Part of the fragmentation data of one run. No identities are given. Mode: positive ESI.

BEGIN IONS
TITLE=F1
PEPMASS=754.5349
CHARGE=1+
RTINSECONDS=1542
737.3246 42
736.1626 58
718.3542 45
696.0025 41
695.3322 999
571.3705 275
549.5364 32
END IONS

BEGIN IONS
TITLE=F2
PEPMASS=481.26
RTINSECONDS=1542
465.2779 100
464.1361 246
463.2475 999
462.1535 608
453.3077 197
449.1053 111
440.1247 142
439.0558 110
438.2359 324
437.2581 239
436.1974 145
435.3167 363
434.0571 123
424.3859 115
421.2747 92
420.2593 166
417.2556 82
412.9820 93
410.1530 129
398.1824 130
395.3029 137
383.3794 88
379.0625 172
378.1486 96
369.1355 89
365.3191 188
357.1136 109
353.2214 80
348.3205 168
337.3011 372
335.2063 155
320.3947 125
317.1348 86
289.0580 98
254.1570 143
198.1324 135
END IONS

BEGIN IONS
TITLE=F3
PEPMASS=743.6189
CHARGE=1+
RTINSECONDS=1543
726.4318 829
725.9221 563
725.1485 999
714.9888 652
706.8131 219
700.2364 234
697.3186 600
689.0305 158
686.3154 213
685.6127 231
682.9651 455
680.5724 256
665.2871 152
619.4935 292
606.5474 260
585.3950 316
584.4705 181
558.1003 239
538.7612 166
523.5475 262
519.5771 353
513.9089 315
508.1997 173
495.3243 306
491.9022 345
491.0727 228
480.1179 310
477.4166 241
439.4056 231
420.0629 234
405.2515 356
394.0026 647
392.1699 296
343.2809 180
335.3682 431
281.1000 190
END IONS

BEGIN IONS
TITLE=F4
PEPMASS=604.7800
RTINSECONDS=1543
587.1303 999
586.2063 168
576.3795 107
575.1592 136
572.1707 69
569.1661 121
568.1684 225
567.1561 121
561.2177 245
559.1215 178
558.3096 180
545.1714 76
544.2789 103
535.6678 161
524.1353 101
523.3054 72
519.6875 109
518.6682 72
517.4215 122
474.3062 103
468.2328 92
455.3446 102
432.4651 131
430.1976 133
419.1620 118
417.3620 90
415.0900 69
400.9810 73
387.3096 105
385.4099 100
374.3163 68
356.0033 178
351.2864 67
348.2817 98
338.9626 190
331.1198 110
END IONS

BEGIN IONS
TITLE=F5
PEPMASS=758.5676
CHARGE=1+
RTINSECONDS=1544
742.4057 359
741.2624 291
740.5876 451
740.0165 999
720.9836 190
717.2047 117
702.8260 167
699.3835 113
696.5854 99
667.0860 247
650.3949 252
644.1671 122
635.5037 186
632.3987 175
606.3323 135
596.9139 238
596.3517 284
586.6625 97
570.3344 137
564.1315 275
550.5744 364
533.1431 352
530.2374 138
527.1947 100
512.4564 121
508.2508 247
498.8189 130
488.1485 189
480.7270 149
475.1914 102
469.1183 383
465.3314 119
460.8346 135
442.4166 164
402.1529 195
316.9463 106
END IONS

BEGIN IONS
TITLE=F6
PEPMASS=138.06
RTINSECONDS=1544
122.0651 74
121.0622 341
120.1028 134
109.9378 256
108.8776 46
96.9324 295
96.0346 999
95.0873 45
93.9848 56
92.9939 73
84.1090 43
82.0898 66
END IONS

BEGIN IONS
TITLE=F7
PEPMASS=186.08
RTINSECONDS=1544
169.1053 36
168.0486 999
158.0385 57
150.0282 31
145.0738 30
144.1338 281
142.0567 45
140.0604 130
138.0710 80
130.0063 85
126.9715 67
126.0190 171
59.9791 49
END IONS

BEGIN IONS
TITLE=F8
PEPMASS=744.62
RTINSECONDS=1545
727.5617 166
726.0134 999
716.5084 261
711.7877 161
701.3186 239
699.3473 593
698.4732 155
686.9841 161
677.0518 223
662.1792 372
648.2634 146
646.5554 209
620.9498 436
617.8676 358
602.8674 188
583.1441 193
569.3226 424
561.0946 225
514.0109 176
510.2631 269
506.0312 154
504.5762 331
503.3280 163
481.4671 221
462.1552 226
456.9808 158
446.1998 197
434.3492 200
426.4233 188
413.1602 225
410.0736 192
385.3877 186
373.4236 260
311.1748 180
288.1765 157
287.3455 146
END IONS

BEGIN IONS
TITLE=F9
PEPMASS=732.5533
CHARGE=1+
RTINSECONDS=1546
715.1249 267
714.4686 999
688.4404 75
687.9228 314
686.2296 251
681.8268 147
671.1083 59
670.2869 108
632.6306 270
612.2739 76
601.4803 232
587.9534 55
587.0887 141
579.2499 93
575.6304 95
569.4396 101
565.2094 99
564.3683 75
527.2931 76
517.3376 177
496.4255 504
476.3808 766
460.9429 114
458.1537 213
443.9714 152
431.9608 98
388.2800 85
382.4492 61
378.4503 178
370.1540 174
282.3322 83
280.8002 60
END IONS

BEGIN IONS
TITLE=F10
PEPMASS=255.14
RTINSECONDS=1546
253.1246 60
241.0056 63
240.1412 259
238.1052 187
237.0306 999
236.1483 227
234.0309 43
228.2045 159
227.1010 255
225.1659 34
224.0491 89
222.9467 106
219.0746 96
213.0526 130
212.1379 125
211.1295 130
210.2213 102
209.0667 224
199.0865 93
198.2218 65
196.8422 82
196.0935 141
195.0326 172
186.1664 63
184.2052 60
181.0380 123
173.1180 35
171.0891 69
169.0270 122
168.1083 33
167.0684 84
165.0533 34
142.8921 36
135.1338 61
111.0667 39
82.9244 35
END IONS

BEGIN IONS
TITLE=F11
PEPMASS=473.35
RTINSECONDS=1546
459.3919 44
457.2442 90
456.1324 254
455.1672 331
453.8026 52
446.2818 46
445.3678 56
443.2685 51
442.1122 48
440.9659 40
437.1157 134
432.0584 87
431.1843 999
430.2758 161
429.2902 226
428.4352 30
427.1548 114
416.6542 33
414.9909 34
414.2968 48
413.3418 841
408.7220 30
400.6964 45
387.9584 59
387.3466 35
359.2322 52
358.4261 40
357.2141 36
345.0920 51
343.1471 35
342.3646 31
334.1165 34
230.1980 32
END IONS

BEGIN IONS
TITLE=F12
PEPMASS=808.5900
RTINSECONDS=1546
791.2612 207
790.1296 999
773.2351 246
771.9639 95
760.3708 112
750.1390 812
747.9766 858
746.1661 363
729.8903 540
698.7813 129
623.1680 392
586.4084 320
585.1946 235
578.7560 430
556.4905 238
553.5707 446
512.3949 232
495.9816 335
474.8660 158
456.1208 134
454.0745 247
452.0677 384
442.0845 137
440.7807 184
432.9918 228
421.2500 36
419.8614 292
413.1511 193
387.1972 242
364.3755 192
310.0920 225
297.0833 59
285.2500 41
END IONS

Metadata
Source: Ircinia campana
Mass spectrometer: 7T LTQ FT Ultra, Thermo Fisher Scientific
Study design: Dissolved organic matter in reef seawater was profiled to test how sponge metabolism changes its composition. Seawater entering (inhalant) and exiting (exhalent) two Caribbean sponge species was compared with off reef seawater.
Setting: near-shore hard bottom reef
Material: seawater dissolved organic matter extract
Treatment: inhalant reef water
Method: reverse phase LC, positive ESI, FT-ICR
Data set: MetaboLights MTBLS281 - GNPS Sponge exhalent seawater contains a unique chemical profile of dissolved organic matter
Accession: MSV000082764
